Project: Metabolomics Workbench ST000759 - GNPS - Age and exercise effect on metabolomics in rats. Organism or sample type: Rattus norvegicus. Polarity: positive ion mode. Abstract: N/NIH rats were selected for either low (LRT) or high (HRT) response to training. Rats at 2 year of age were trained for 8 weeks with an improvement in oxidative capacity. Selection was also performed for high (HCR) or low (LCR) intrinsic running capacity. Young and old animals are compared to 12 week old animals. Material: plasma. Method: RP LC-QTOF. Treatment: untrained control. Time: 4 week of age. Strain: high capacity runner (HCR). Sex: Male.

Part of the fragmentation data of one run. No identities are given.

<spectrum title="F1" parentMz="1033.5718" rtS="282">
<mass_to_charge>1033.567 643.289 413.266</mass_to_charge>
<rel>100 78 42</rel>
</spectrum>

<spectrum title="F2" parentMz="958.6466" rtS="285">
<mass_to_charge>958.637 621.307 338.341 509.186 565.248 309.279 952.957</mass_to_charge>
<rel>100 77 56 8 7 3 2</rel>
</spectrum>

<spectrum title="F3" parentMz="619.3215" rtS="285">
<mass_to_charge>619.327 337.148</mass_to_charge>
<rel>100 74</rel>
</spectrum>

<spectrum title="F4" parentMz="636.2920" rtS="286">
<mass_to_charge>619.293 621.307 509.184 337.157 589.272 563.234 453.125 522.943 565.250 621.286 265.100 621.333 619.383 184.068</mass_to_charge>
<rel>100 21 16 12 9 8 7 6 6 5 5 4 3 3</rel>
</spectrum>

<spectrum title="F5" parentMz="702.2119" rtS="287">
<mass_to_charge>644.294 702.214 355.068 371.102 184.074 445.121 429.088 643.292 341.020 266.999 281.051 223.065 667.176 297.082 207.034 519.139 463.131 685.188 651.154 315.100</mass_to_charge>
<rel>100 87 45 38 30 29 29 27 19 11 10 10 9 8 3 3 3 2 2 2</rel>
</spectrum>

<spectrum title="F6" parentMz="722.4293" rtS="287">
<mass_to_charge>722.426 102.129 621.308 509.182 100.114 720.125 565.248 60.084</mass_to_charge>
<rel>100 41 19 1 1 1 1 1</rel>
</spectrum>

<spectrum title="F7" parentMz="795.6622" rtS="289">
<mass_to_charge>483.349 795.658 778.635 175.132 233.174 117.091 291.215 736.463</mass_to_charge>
<rel>100 79 35 9 6 4 4 4</rel>
</spectrum>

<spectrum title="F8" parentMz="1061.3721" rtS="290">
<mass_to_charge>309.277 1055.680 643.289 441.297 310.281 1056.020 1055.346 1049.999 133.085 177.112 740.552 353.306 1057.960 327.198 696.518 415.251 432.276 375.211 1001.431 335.292 652.498 1001.289</mass_to_charge>
<rel>100 69 48 29 25 23 13 10 10 8 6 6 5 5 4 4 4 4 3 3 3 3</rel>
</spectrum>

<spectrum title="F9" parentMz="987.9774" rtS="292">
<mass_to_charge>987.981 309.279 982.309 310.282 982.636 981.965 133.086 976.631 976.954 177.113 507.288 741.561 327.201 608.469 503.308 984.818 984.487 344.229 283.176 89.062 441.353 221.137</mass_to_charge>
<rel>100 27 16 8 7 3 3 3 2 1 1 1 1 1 1 1 1 1 1 1 1 1</rel>
</spectrum>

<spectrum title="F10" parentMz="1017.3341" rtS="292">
<mass_to_charge>1017.329 309.278 1011.656 310.281 1011.988 397.294 1011.324 133.085 1005.980 652.500 177.115 1014.425 419.233 476.298 507.272 608.400 327.202 459.281 353.304 371.227 1006.314 608.485</mass_to_charge>
<rel>100 19 16 6 3 3 3 2 2 2 1 1 1 1 1 1 1 1 1 1 1 1</rel>
</spectrum>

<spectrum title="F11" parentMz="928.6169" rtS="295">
<mass_to_charge>928.610 309.277 922.935 923.274 177.112 917.258 133.083 371.230 283.171 308.262 924.093 911.583 419.228 239.146 327.209 310.278 221.138 283.267 866.486 643.302 503.386 917.615</mass_to_charge>
<rel>100 30 17 11 3 3 3 3 2 2 2 2 2 2 2 2 2 2 1 1 1 1</rel>
</spectrum>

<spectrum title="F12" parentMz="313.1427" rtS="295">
<mass_to_charge>149.024 91.056 313.145 205.087 239.071 296.202 121.030 240.128 184.102 57.078 88.115 296.151</mass_to_charge>
<rel>100 74 40 31 6 6 4 4 4 3 3 2</rel>
</spectrum>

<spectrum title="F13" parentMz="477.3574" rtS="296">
<mass_to_charge>417.160 335.179 361.103 59.062 279.120 460.293 271.203 305.036 361.078 327.271 154.059 243.176 215.139 87.101 147.018 427.348</mass_to_charge>
<rel>100 38 33 30 28 23 17 16 9 9 6 4 4 3 3 2</rel>
</spectrum>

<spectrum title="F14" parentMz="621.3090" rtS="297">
<mass_to_charge>621.310 565.249 509.186 453.121 335.176 223.051 535.240 591.303 279.113 377.094 271.207 117.011 321.026 397.059 479.172 363.170 433.149</mass_to_charge>
<rel>100 19 14 3 2 2 2 2 2 2 1 1 1 1 1 1 1</rel>
</spectrum>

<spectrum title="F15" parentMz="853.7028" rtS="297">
<mass_to_charge>541.393 853.706 836.680 175.132 233.174 291.217 117.091 349.258</mass_to_charge>
<rel>100 86 35 7 7 5 4 3</rel>
</spectrum>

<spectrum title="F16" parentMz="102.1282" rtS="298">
<mass_to_charge>102.130 60.048 60.084 58.068 57.075 74.099</mass_to_charge>
<rel>100 49 37 3 1 1</rel>
</spectrum>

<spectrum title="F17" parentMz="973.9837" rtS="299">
<mass_to_charge>973.979 309.278 968.306 968.639 310.280 133.085 652.493 740.554 371.226 415.253 608.452 327.205 459.280 503.303 177.111 344.224 784.563 432.285 591.438 639.359 388.258 476.302</mass_to_charge>
<rel>100 28 14 9 6 4 4 4 3 3 3 3 3 3 3 2 2 2 2 2 2 2</rel>
</spectrum>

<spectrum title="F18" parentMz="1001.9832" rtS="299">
<mass_to_charge>1001.990 309.277 996.313 996.660 608.503 981.646 371.228 310.278 463.265 998.793 327.193 133.086 177.114 335.292 459.277 997.657 375.189 344.232 307.261 990.968 940.223 878.801</mass_to_charge>
<rel>100 22 14 7 3 2 2 2 2 2 2 2 2 2 1 1 1 1 1 1 1 1</rel>
</spectrum>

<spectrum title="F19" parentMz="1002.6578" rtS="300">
<mass_to_charge>1002.659 309.279 996.979 310.283 371.227 997.330 177.113 991.295 133.086 415.259 999.457 942.559 997.290 784.588 327.209 996.639 287.149 353.304 941.524 996.670 476.307 942.502</mass_to_charge>
<rel>100 19 13 8 3 3 2 2 2 2 2 1 1 1 1 1 1 1 1 1 1 1</rel>
</spectrum>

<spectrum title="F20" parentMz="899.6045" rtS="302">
<mass_to_charge>899.612 309.277 893.921 894.248 310.281 100.114 133.084 888.254 897.073 888.572 177.113 437.197 327.203 868.521 623.501 265.255 459.279 371.232</mass_to_charge>
<rel>100 11 6 4 2 2 1 1 1 1 1 1 1 1 1 1 1 1</rel>
</spectrum>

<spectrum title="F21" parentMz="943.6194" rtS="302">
<mass_to_charge>943.622 309.279 937.947 938.295 310.282 938.259 940.614 133.086 177.114 932.266 819.532 371.224 327.201 415.244 883.506 463.258 247.244 459.276 353.225 937.615 375.209 925.733</mass_to_charge>
<rel>100 31 18 6 5 3 2 2 2 2 2 2 2 2 2 2 2 1 1 1 1 1</rel>
</spectrum>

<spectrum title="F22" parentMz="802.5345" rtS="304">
<mass_to_charge>802.534 784.579 184.072</mass_to_charge>
<rel>100 35 18</rel>
</spectrum>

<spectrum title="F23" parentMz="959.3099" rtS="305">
<mass_to_charge>959.296 309.276 899.479 953.630 476.303 310.281 133.085 283.169 740.558 311.288 327.197 953.937 177.111 639.499 388.258 951.095 872.627 771.431 697.513 897.487 371.228 784.542</mass_to_charge>
<rel>100 29 24 12 7 6 6 5 4 4 4 3 3 3 3 3 3 3 2 2 2 2</rel>
</spectrum>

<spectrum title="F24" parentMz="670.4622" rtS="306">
<mass_to_charge>653.447 670.466 519.365 653.390 385.294 501.359 119.085 239.237 635.469 367.279 653.507 373.354 88.115 635.514 625.408 129.060 364.179 203.176</mass_to_charge>
<rel>100 62 56 29 29 22 16 12 10 6 5 5 4 3 3 2 2 2</rel>
</spectrum>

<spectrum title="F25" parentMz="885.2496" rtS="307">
<mass_to_charge>885.259 309.277 879.582 625.514 310.285 413.270 873.925 133.086 640.483 311.293 177.115 800.522 353.299 221.136 463.253 239.159 874.245 697.532</mass_to_charge>
<rel>100 67 51 44 20 11 9 7 5 4 3 3 3 2 2 2 2 1</rel>
</spectrum>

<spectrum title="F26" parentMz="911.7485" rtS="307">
<mass_to_charge>911.751 599.435 894.722 175.133 233.173 291.217 117.089 349.257 407.296</mass_to_charge>
<rel>100 98 36 6 6 4 4 3 2</rel>
</spectrum>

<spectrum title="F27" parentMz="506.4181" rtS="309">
<mass_to_charge>506.421 88.113 116.142 488.477 453.213 74.094 116.108 115.088 100.115 489.279 88.072 339.302</mass_to_charge>
<rel>100 53 15 6 6 5 4 3 3 2 2 2</rel>
</spectrum>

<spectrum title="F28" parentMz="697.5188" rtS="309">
<mass_to_charge>697.519 638.450 514.453 637.327 146.983 391.294 638.317</mass_to_charge>
<rel>100 27 14 1 1 1 1</rel>
</spectrum>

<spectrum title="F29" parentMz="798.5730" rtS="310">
<mass_to_charge>391.283 780.551 184.072 149.023 279.158 167.032 261.145 496.347 615.476</mass_to_charge>
<rel>100 57 29 22 8 7 4 4 2</rel>
</spectrum>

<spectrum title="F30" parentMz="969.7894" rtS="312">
<mass_to_charge>969.792 657.477 952.764 233.175 175.132 291.217 349.258 407.298 117.092</mass_to_charge>
<rel>100 95 26 6 5 4 3 3 2</rel>
</spectrum>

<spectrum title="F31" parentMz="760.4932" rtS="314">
<mass_to_charge>702.562 184.073 185.076 575.503 540.464 701.537 701.562 700.454 577.470 751.955 702.622 723.513 700.496 59.063</mass_to_charge>
<rel>100 44 7 6 6 6 5 4 4 4 3 2 2 2</rel>
</spectrum>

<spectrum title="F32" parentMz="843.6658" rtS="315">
<mass_to_charge>843.660 559.381 826.637 739.500 825.584 184.073 503.290 783.541 447.258 809.582 723.535 807.579 277.214 444.221 185.076 812.470 133.085 309.281 825.530 660.455 787.504 177.110</mass_to_charge>
<rel>100 80 56 26 22 19 15 12 9 7 5 5 4 4 4 3 2 2 2 2 2 2</rel>
</spectrum>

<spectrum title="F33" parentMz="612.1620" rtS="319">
<mass_to_charge>281.052 612.161 355.069 297.084 595.140 223.066 266.996 373.081 299.065 207.034 357.071 223.059 595.328 371.097 457.018 595.355 401.982</mass_to_charge>
<rel>100 92 89 53 29 15 14 13 12 11 11 7 7 6 5 4 2</rel>
</spectrum>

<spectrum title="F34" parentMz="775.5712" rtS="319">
<mass_to_charge>775.567 184.072 757.584 757.547 444.224 125.001 680.413</mass_to_charge>
<rel>100 21 1 1 1 1 1</rel>
</spectrum>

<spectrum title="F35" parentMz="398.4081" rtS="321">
<mass_to_charge>59.062 340.360 398.412 353.366 381.394 88.113 213.187 173.046 137.146 353.319 84.085 381.257</mass_to_charge>
<rel>100 88 51 24 19 12 6 6 5 4 3 2</rel>
</spectrum>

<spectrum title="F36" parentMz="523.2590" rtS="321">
<mass_to_charge>523.263 159.079 132.140 358.772 107.047 253.122 358.259 215.082 131.087 297.297 514.918 514.941 159.019 366.783 215.088 358.270 121.066 88.113 404.325 141.068 131.046 133.145</mass_to_charge>
<rel>100 30 7 7 7 6 5 5 5 4 4 4 3 3 3 3 3 3 2 2 2 2</rel>
</spectrum>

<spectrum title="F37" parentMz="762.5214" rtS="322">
<mass_to_charge>762.520 309.278 756.847 184.072 397.294 413.268 310.283 757.179 745.539 133.085 745.512 285.160 576.513 265.255 331.177 353.300 756.753 751.157 704.506 476.310 564.439 89.062</mass_to_charge>
<rel>100 55 18 11 8 7 7 5 4 3 3 3 3 3 3 2 2 2 2 2 2 2</rel>
</spectrum>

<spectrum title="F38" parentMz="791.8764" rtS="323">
<mass_to_charge>791.874 309.278 786.198 786.528 704.505 184.080 133.084 310.282 723.552 704.538 775.487 771.432 327.187 375.197 328.226</mass_to_charge>
<rel>100 77 15 10 9 9 6 4 4 4 3 3 2 2 2</rel>
</spectrum>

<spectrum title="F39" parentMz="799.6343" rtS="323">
<mass_to_charge>391.283 392.289 184.074 515.359 782.612 740.481 149.023 219.177 167.033 599.504 782.541 150.029 782.493 616.492 279.163 261.145 444.214 217.159 739.479 185.076 781.549 309.285</mass_to_charge>
<rel>100 96 60 52 49 46 32 26 15 13 12 11 11 10 9 8 8 7 7 7 6 6</rel>
</spectrum>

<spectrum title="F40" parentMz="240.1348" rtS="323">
<mass_to_charge>240.133 127.086 85.041 198.091 157.101 195.124 84.082 198.123 153.100 170.128 180.066 198.164 180.981 163.073 58.071 156.046 156.076</mass_to_charge>
<rel>100 64 21 11 8 7 6 6 3 3 2 2 2 1 1 1 1</rel>
</spectrum>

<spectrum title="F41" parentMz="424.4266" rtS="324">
<mass_to_charge>424.425 239.149 59.063 407.339 364.259 89.061 133.086 337.220 407.383 88.114 327.277 177.116 195.124 325.285 162.943 149.027 57.076 113.061 407.279 163.151 355.258</mass_to_charge>
<rel>100 99 92 30 21 17 14 14 11 6 6 6 5 5 3 3 3 2 2 2 2</rel>
</spectrum>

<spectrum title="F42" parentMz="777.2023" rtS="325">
<mass_to_charge>777.197 309.278 184.075 742.197 771.526 771.857 185.076 356.072 355.074 372.102 371.096 594.458 718.449 310.276 717.432 430.101 429.093 265.256 727.509 223.059 446.126 186.077</mass_to_charge>
<rel>100 46 23 10 10 9 7 7 6 6 6 6 6 5 5 5 4 4 3 3 3 3</rel>
</spectrum>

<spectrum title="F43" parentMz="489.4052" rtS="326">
<mass_to_charge>489.400 317.106 59.063 99.091 204.982 390.248 161.004 472.317 177.104 88.113</mass_to_charge>
<rel>100 19 14 5 5 5 5 4 2 2</rel>
</spectrum>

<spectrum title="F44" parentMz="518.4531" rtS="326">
<mass_to_charge>518.454 88.113 419.340 100.112 245.146 431.344 459.272 104.116 313.263 83.094 149.016 59.060</mass_to_charge>
<rel>100 28 24 16 5 5 3 3 3 2 1 1</rel>
</spectrum>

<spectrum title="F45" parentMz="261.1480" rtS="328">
<mass_to_charge>98.975 99.980 160.038 201.063 159.000 149.026 141.038 201.099 159.027 88.118 81.034</mass_to_charge>
<rel>100 34 30 21 15 14 14 8 7 3 3</rel>
</spectrum>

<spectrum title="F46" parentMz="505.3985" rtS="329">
<mass_to_charge>505.397 59.064 470.376 487.411 392.282 115.086</mass_to_charge>
<rel>100 45 2 2 2 1</rel>
</spectrum>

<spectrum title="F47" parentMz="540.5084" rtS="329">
<mass_to_charge>540.504 59.063 453.376 523.427 327.200 464.436 88.110 487.448 102.126 114.070</mass_to_charge>
<rel>100 30 16 8 7 6 3 2 1 1</rel>
</spectrum>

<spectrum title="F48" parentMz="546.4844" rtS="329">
<mass_to_charge>100.114 487.273 529.369 511.326 83.087 473.311 447.357</mass_to_charge>
<rel>100 10 6 5 5 3 3</rel>
</spectrum>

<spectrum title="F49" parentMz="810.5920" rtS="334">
<mass_to_charge>810.587 752.515 184.072 751.500 693.441 806.506 569.451 751.422 625.504 627.526 627.491 760.481 807.995</mass_to_charge>
<rel>100 13 10 3 3 2 2 1 1 1 1 1 1</rel>
</spectrum>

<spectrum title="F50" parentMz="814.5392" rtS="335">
<mass_to_charge>814.532 756.544 184.072 755.542 755.460 631.470 752.538 643.449 625.515 185.074 731.535 754.529 802.526 802.551</mass_to_charge>
<rel>100 45 12 7 7 5 3 3 2 2 2 2 2 1</rel>
</spectrum>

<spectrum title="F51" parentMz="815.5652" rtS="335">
<mass_to_charge>757.544 219.174 184.073 756.465 798.554 804.533 730.541 632.462 802.555 756.484 233.187 728.584 752.496 802.518 609.304 732.529 643.472 777.521 757.589 756.526 309.280 631.479</mass_to_charge>
<rel>100 51 38 29 27 22 17 15 15 14 14 10 9 8 6 5 5 4 4 4 3 3</rel>
</spectrum>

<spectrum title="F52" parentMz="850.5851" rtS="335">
<mass_to_charge>850.583 832.583 184.073 792.560 790.529 752.513 791.464 790.555 826.526 667.460 667.511 791.525 765.517 792.517 763.550 502.321</mass_to_charge>
<rel>100 33 10 5 3 3 2 2 2 1 1 1 1 1 1 1</rel>
</spectrum>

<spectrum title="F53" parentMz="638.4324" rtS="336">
<mass_to_charge>638.431 621.305 88.113 509.183 565.246 335.177 453.126 279.115 223.054 271.205</mass_to_charge>
<rel>100 56 23 13 8 3 2 2 1 1</rel>
</spectrum>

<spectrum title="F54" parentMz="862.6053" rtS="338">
<mass_to_charge>804.552 862.601 184.072 731.538</mass_to_charge>
<rel>100 28 12 6</rel>
</spectrum>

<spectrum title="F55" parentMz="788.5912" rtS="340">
<mass_to_charge>730.535 788.587 184.073</mass_to_charge>
<rel>100 72 19</rel>
</spectrum>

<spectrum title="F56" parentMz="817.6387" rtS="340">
<mass_to_charge>730.536 184.073 219.175</mass_to_charge>
<rel>100 16 3</rel>
</spectrum>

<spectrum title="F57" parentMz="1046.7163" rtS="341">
<mass_to_charge>1046.712 309.280 806.498 1038.223 1038.193 133.082 768.303 353.303 899.548 311.291 177.114 802.532 573.418 838.506 1002.527 986.526 310.288 807.511 802.557 784.565 986.501 1038.171</mass_to_charge>
<rel>100 12 8 4 3 1 1 1 1 1 1 1 1 1 1 1 1 1 1 1 1 1</rel>
</spectrum>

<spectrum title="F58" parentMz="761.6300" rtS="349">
<mass_to_charge>703.572 184.073</mass_to_charge>
<rel>100 23</rel>
</spectrum>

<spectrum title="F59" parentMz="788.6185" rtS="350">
<mass_to_charge>788.615 647.501 184.073 730.535 603.535 780.542 729.484 725.558 786.078 780.566 337.274 725.523 124.997</mass_to_charge>
<rel>100 25 17 9 3 1 1 1 1 1 1 1 1</rel>
</spectrum>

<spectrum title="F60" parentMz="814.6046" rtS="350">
<mass_to_charge>756.552 184.073 755.460 631.467</mass_to_charge>
<rel>100 13 10 9</rel>
</spectrum>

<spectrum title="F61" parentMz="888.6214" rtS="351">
<mass_to_charge>830.565 628.535 184.073 627.532</mass_to_charge>
<rel>100 28 9 4</rel>
</spectrum>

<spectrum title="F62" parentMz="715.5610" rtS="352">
<mass_to_charge>715.551 184.073 574.489 704.569 185.074 705.575 697.537 459.302 705.559 573.490 574.518 520.496</mass_to_charge>
<rel>100 19 12 5 2 1 1 1 1 1 1 1</rel>
</spectrum>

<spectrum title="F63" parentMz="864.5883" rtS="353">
<mass_to_charge>806.567 184.073</mass_to_charge>
<rel>100 10</rel>
</spectrum>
